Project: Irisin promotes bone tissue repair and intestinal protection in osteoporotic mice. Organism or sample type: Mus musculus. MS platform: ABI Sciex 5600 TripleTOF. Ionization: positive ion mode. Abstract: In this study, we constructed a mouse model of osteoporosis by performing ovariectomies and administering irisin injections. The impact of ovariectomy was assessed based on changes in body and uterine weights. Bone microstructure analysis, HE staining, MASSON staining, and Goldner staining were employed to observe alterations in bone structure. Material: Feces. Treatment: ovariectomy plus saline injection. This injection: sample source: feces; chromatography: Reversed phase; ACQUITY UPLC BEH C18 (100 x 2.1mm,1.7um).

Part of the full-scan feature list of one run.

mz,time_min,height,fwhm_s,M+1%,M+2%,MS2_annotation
81.0706,0.15,4.1e7,9,-,-,
81.0706,0.43,4.0e7,8,-,-,
99.0809,0.45,1.1e8,10,-,-,C6H11O+
81.0707,0.46,3.9e7,4,-,-,
141.9590,0.52,1.3e7,7,-,-,
99.0810,0.53,1.2e8,7,-,-,C6H11O+
82.5377,0.54,2.7e7,2,-,-,
82.0145,0.55,2.1e7,2,-,-,
83.5365,0.57,2.6e7,2,-,-,
94.0456,0.58,9.0e7,4,-,-,
90.5264,0.58,7.7e7,20,-,-,
100.0249,0.58,4.7e7,2,-,-,
83.0382,0.58,4.1e7,3,-,-,
112.0067,0.58,1.3e7,2,-,-,
81.5213,0.59,4.1e7,3,-,-,
82.5377,0.61,8.7e8,2,-,-,
82.0145,0.62,4.7e8,5,-,-,
100.0249,0.62,1.8e8,3,-,-,
83.5364,0.63,2.1e8,4,1,-,
83.0383,0.64,2.1e8,4,0,-,
167.0131,0.64,4.4e7,9,6,-,
99.5316,0.64,1.3e7,9,-,-,
141.0510,0.64,1.3e7,9,12,18,
123.0407,0.65,5.5e8,8,4,14,
124.0415,0.65,6.8e7,8,5,5,
84.9603,0.65,6.8e7,5,1,-,
94.5460,0.65,4.3e7,8,-,-,
94.5471,0.65,2.6e7,9,-,-,
101.0256,0.65,2.6e7,9,5,-,
216.9511,0.65,2.0e7,7,11,14,
97.9918,0.65,2.0e7,8,-,-,
111.0607,0.65,1.9e7,7,-,-,
92.0405,0.65,1.7e7,8,-,-,
143.9970,0.65,1.6e7,9,-,-,
82.5377,0.66,1.4e9,8,0,-,
151.0355,0.66,8.0e8,8,3,15,
110.0091,0.66,6.6e8,8,13,14,
82.0145,0.66,4.9e8,6,2,15,
94.0456,0.66,4.1e8,5,0,-,
128.0195,0.66,3.9e8,9,12,14,
242.0001,0.66,2.5e8,7,24,25,
83.5364,0.66,2.4e8,5,0,-,
90.5264,0.66,2.3e8,9,-,-,
100.0249,0.66,2.1e8,5,1,14,
125.9866,0.66,1.9e8,9,3,1,
223.9895,0.66,1.9e8,7,25,27,
265.0161,0.66,1.9e8,7,24,26,
81.5213,0.66,1.0e8,5,-,-,
239.9670,0.66,9.3e7,7,11,13,
152.0364,0.66,9.2e7,9,9,7,
95.0443,0.66,6.8e7,9,-,-,
83.0153,0.66,6.4e7,8,4,2,
218.9841,0.66,2.9e7,8,24,26,
84.0381,0.66,2.1e7,7,-,-,
86.9933,0.66,1.8e7,9,14,17,
308.2183,0.66,1.8e7,7,17,-,
91.0281,0.66,1.7e7,8,-,-,
257.9777,0.66,1.7e7,7,15,16,
198.9403,0.66,1.6e7,7,12,12,
182.9628,0.66,1.2e7,7,-,-,
98.5507,0.66,1.1e7,8,-,-,
280.9936,0.66,1.1e7,7,20,16,
251.1606,0.68,2.0e7,8,11,-,C10H23N2O5+
91.5429,0.68,1.3e7,9,-,-,
146.1654,0.69,3.7e7,7,7,-,spermidine; C7H19N3 [M+H]+
200.9734,0.69,2.5e7,8,23,26,
139.5274,0.69,1.5e7,8,-,-,
81.5213,0.70,8.1e7,5,-,-,
147.1130,0.71,1.9e7,6,-,-,
111.0104,0.72,6.2e7,4,-,-,
129.0206,0.72,3.8e7,3,-,-,
254.9873,0.72,1.1e7,3,24,53,
141.0067,0.73,1.2e7,3,12,52,
104.1075,0.75,9.6e7,2,-,-,C5H14NO [M]+
140.0821,0.75,1.7e7,3,-,-,
156.1499,0.75,1.5e7,4,8,-,
188.1763,0.76,4.7e7,3,9,-,
122.0716,0.76,1.9e7,5,-,-,
104.1075,0.77,3.2e8,3,5,-,C5H14NO [M]+
265.1124,0.77,7.5e7,5,11,3,C12H17N4OS+
219.0273,0.77,3.7e7,4,5,6,
287.2449,0.77,2.7e7,3,15,-,
83.0392,0.77,1.3e7,3,-,-,
203.0531,0.79,4.4e7,4,6,-,
381.0804,0.79,3.2e7,4,15,7,
249.0462,0.79,2.1e7,4,13,15,
131.5424,0.79,1.5e7,4,-,-,
122.5372,0.79,1.5e7,5,-,-,
156.0424,0.79,1.0e7,4,-,-,
90.0556,0.80,4.3e7,14,3,-,
151.6257,0.80,3.6e7,3,13,-,
321.0589,0.80,1.6e7,4,11,-,
422.1067,0.80,1.5e7,3,14,-,
365.1061,0.80,1.3e7,5,13,-,
146.0814,0.80,9.5e6,6,-,-,
260.0537,0.81,1.5e8,3,9,6,
101.0602,0.81,1.3e8,2,-,-,C5H9O2+
244.0798,0.81,7.6e7,3,7,-,C8H15NNaO6+
133.0597,0.81,6.8e7,3,-,-,
104.0711,0.81,2.1e7,5,-,-,
